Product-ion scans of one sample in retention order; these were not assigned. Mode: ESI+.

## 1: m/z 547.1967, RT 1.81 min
158.899 / 52
194.968 / 67
233.068 / 63
234.081 / 77
254.053 / 56
307.111 / 81
331.341 / 55
337.045 / 67
337.106 / 999
338.100 / 205
338.126 / 161
339.111 / 124
367.134 / 56
376.805 / 58
404.877 / 82
417.473 / 60
428.243 / 60
432.780 / 60
474.995 / 52
479.146 / 68
516.929 / 52
545.637 / 62

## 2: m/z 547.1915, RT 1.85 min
232.927 / 40
233.079 / 164
263.128 / 42
318.006 / 50
337.102 / 999
338.100 / 244
417.078 / 72
419.868 / 46
422.281 / 41
427.181 / 41
432.090 / 67
447.368 / 66
490.168 / 40

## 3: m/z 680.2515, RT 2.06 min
337.103 / 448
338.100 / 90
365.132 / 999
366.139 / 173

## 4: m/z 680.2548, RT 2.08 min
337.102 / 506
338.105 / 136
365.132 / 999
366.138 / 305

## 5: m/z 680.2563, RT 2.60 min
337.103 / 527
338.104 / 143
365.135 / 999
366.139 / 293
367.139 / 54

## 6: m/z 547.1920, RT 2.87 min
143.990 / 49
177.089 / 63
233.078 / 172
337.102 / 999
338.106 / 215
345.223 / 44
431.222 / 43
494.758 / 45
498.935 / 45
532.944 / 48

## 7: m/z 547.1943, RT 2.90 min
233.076 / 163
337.102 / 999
338.102 / 150
339.110 / 58

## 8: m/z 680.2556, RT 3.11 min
337.102 / 489
338.104 / 126
365.134 / 999
366.136 / 203

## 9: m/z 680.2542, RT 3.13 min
337.102 / 502
338.106 / 75
365.133 / 999
366.138 / 263

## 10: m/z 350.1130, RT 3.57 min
84.949 / 84
87.026 / 63
114.032 / 999
114.061 / 74
115.034 / 123
118.060 / 48
119.031 / 78
119.049 / 45
121.020 / 50
142.026 / 253
145.047 / 40
146.066 / 72
149.069 / 77
153.998 / 62
154.027 / 81
160.039 / 858
162.033 / 50
168.089 / 84
174.022 / 61
179.008 / 77
188.910 / 54
192.870 / 44
194.989 / 68
212.922 / 55
215.021 / 46
232.929 / 57
256.007 / 46
348.267 / 53

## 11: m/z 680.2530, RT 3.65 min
337.103 / 444
338.105 / 116
365.133 / 999
366.136 / 181
367.140 / 43

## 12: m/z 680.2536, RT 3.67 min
337.103 / 519
338.102 / 70
365.134 / 999
366.135 / 214

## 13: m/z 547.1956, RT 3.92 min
233.077 / 150
337.104 / 999
338.105 / 240
365.131 / 148

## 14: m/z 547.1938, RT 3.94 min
105.022 / 42
233.078 / 208
337.103 / 999
337.191 / 50
338.107 / 312
339.103 / 41
365.130 / 73
372.922 / 41
407.053 / 48

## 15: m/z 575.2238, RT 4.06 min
149.058 / 108
151.979 / 46
163.071 / 76
233.139 / 63
250.940 / 77
261.109 / 149
262.221 / 87
293.896 / 59
320.092 / 57
321.139 / 65
337.105 / 373
338.104 / 140
339.214 / 50
344.992 / 51
365.131 / 999
366.132 / 178
376.078 / 55
422.997 / 76
446.841 / 56
454.755 / 83
457.047 / 66
473.176 / 59
482.885 / 58

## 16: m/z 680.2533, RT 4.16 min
337.103 / 533
338.106 / 150
365.134 / 999
366.137 / 256

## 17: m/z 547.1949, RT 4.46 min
233.079 / 114
234.079 / 52
337.101 / 999
338.105 / 115
339.103 / 46
365.129 / 42

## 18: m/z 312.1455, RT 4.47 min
77.039 / 45
77.055 / 62
105.030 / 999
106.061 / 40
123.077 / 138
149.056 / 985
186.993 / 45
197.012 / 56
201.878 / 72
215.022 / 45
238.036 / 63
241.105 / 63
264.919 / 54
270.039 / 57
271.111 / 42

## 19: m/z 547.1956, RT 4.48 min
164.917 / 54
233.074 / 144
337.099 / 999
338.106 / 344

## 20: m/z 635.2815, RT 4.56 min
293.170 / 54
294.133 / 56
295.147 / 51
296.899 / 46
314.874 / 54
321.163 / 232
321.193 / 91
322.170 / 60
322.822 / 52
323.178 / 58
325.188 / 100
337.102 / 999
338.107 / 127
365.125 / 96
366.149 / 45
367.125 / 71
371.328 / 85
381.040 / 60
385.909 / 48
389.088 / 68
412.845 / 47
417.097 / 65
429.713 / 55
436.971 / 44
447.180 / 49
460.437 / 51
501.952 / 42
518.099 / 48
528.928 / 57
575.068 / 54
613.946 / 46

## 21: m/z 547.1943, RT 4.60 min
233.076 / 103
337.102 / 999
337.175 / 41
338.106 / 159

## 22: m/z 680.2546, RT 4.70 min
337.103 / 461
338.105 / 69
365.133 / 999
366.136 / 205

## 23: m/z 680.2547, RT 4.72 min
337.103 / 464
338.106 / 117
365.134 / 999
366.136 / 240
367.138 / 58

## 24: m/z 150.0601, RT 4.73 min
77.033 / 63
103.046 / 53
105.028 / 999
106.031 / 76
120.076 / 42
135.100 / 182

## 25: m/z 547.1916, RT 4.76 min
233.076 / 204
337.101 / 999
338.104 / 181
339.109 / 92
457.123 / 42

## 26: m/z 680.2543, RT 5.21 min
337.101 / 564
338.104 / 86
365.133 / 999
366.137 / 248

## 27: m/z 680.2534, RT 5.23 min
337.102 / 565
338.105 / 119
365.134 / 999
366.137 / 182
367.141 / 49

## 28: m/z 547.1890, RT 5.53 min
233.075 / 170
337.101 / 999
338.104 / 120
347.412 / 44
407.053 / 43

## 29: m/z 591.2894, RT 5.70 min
82.940 / 45
164.911 / 63
179.066 / 41
199.043 / 45
240.807 / 41
277.134 / 50
277.176 / 999
278.179 / 100
337.101 / 509
337.157 / 56
338.109 / 117
348.884 / 40
356.105 / 44
530.795 / 46

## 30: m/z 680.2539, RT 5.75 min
337.102 / 581
338.105 / 79
365.134 / 999
366.137 / 215

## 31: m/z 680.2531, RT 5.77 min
337.103 / 437
338.105 / 161
365.132 / 999
366.135 / 180

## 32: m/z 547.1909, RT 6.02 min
233.074 / 122
337.103 / 999
338.106 / 182

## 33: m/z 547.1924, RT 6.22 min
233.070 / 109
248.944 / 45
337.102 / 999
338.104 / 206

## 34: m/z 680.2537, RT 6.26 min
337.103 / 578
338.106 / 107
365.134 / 999
366.137 / 241

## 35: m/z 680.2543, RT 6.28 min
337.101 / 522
338.107 / 69
365.134 / 999
366.136 / 224

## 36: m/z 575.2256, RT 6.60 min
164.917 / 88
168.049 / 78
182.927 / 61
233.077 / 72
234.082 / 57
243.101 / 102
261.105 / 168
262.112 / 59
329.198 / 74
337.100 / 712
338.104 / 297
364.987 / 52
365.134 / 999
365.279 / 66
366.142 / 190
367.142 / 68
393.053 / 78
402.856 / 64
416.132 / 56
420.480 / 81
438.886 / 50
445.313 / 52
472.992 / 55
475.170 / 70
488.767 / 104
516.463 / 68
553.772 / 64
555.079 / 56
555.967 / 88

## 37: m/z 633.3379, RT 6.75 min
292.204 / 55
317.200 / 47
319.223 / 999
320.229 / 265
321.113 / 44
337.104 / 764
337.202 / 55
338.115 / 107
365.130 / 153
398.968 / 61
440.776 / 55
450.912 / 41
462.976 / 52
470.996 / 45
494.704 / 48
506.831 / 41

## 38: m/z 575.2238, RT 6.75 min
142.937 / 80
156.886 / 43
249.908 / 48
261.106 / 110
262.107 / 49
279.127 / 71
337.102 / 595
338.107 / 86
339.109 / 51
339.205 / 66
352.832 / 48
364.964 / 48
365.132 / 999
366.165 / 63
375.102 / 60
398.222 / 49
428.806 / 57

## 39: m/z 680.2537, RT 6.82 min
337.103 / 422
338.105 / 102
365.133 / 999
366.138 / 204

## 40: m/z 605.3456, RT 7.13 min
291.228 / 247
292.231 / 72
337.103 / 999
338.105 / 242
365.133 / 110

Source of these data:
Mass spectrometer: maXis
Study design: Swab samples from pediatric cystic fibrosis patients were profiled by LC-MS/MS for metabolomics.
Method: maXis LC-MS/MS
Run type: blank
Project: Pediatric CF samples
MassIVE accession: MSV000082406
